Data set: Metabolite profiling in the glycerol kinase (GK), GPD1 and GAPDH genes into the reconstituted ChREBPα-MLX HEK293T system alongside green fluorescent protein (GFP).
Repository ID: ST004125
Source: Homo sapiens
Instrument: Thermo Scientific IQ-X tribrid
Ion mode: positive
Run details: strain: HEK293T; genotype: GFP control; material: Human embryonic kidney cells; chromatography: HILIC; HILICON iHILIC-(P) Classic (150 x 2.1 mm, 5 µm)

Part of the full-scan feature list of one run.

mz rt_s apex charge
110.060 200 5.1e4 -
246.185 202 2.6e5 -
98.071 203 1.9e5 -
187.097 205 8.3e4 -
151.062 206 1.9e5 -
485.171 206 1.6e5 -
283.104 206 9.1e4 -
220.138 206 8.8e4 -
259.078 206 5.8e4 -
484.175 206 5.2e4 -
133.079 206 4.8e4 -
260.072 206 4.6e4 -
247.189 206 4.3e4 -
221.133 206 4.0e4 -
246.189 208 9.3e4 1
220.106 211 3.6e5 -
86.060 211 2.7e5 -
230.085 211 2.3e5 -
220.102 211 1.4e5 -
355.096 211 8.2e4 -
143.118 211 4.2e4 -
137.046 212 2.0e5 -
273.060 212 4.7e4 -
258.074 213 6.6e5 -
150.113 213 6.5e5 1
222.123 213 6.2e5 1
318.136 213 5.7e5 1
90.055 213 5.6e5 -
220.131 213 4.8e5 1
251.078 213 3.6e5 1
356.092 213 2.6e5 1
184.097 213 2.6e5 1
221.116 213 2.2e5 -
469.197 213 2.0e5 1
340.118 213 1.7e5 1
175.108 213 1.6e5 1
461.211 213 1.5e5 1
317.140 213 1.5e5 -
436.230 213 1.3e5 1
289.034 213 1.1e5 -
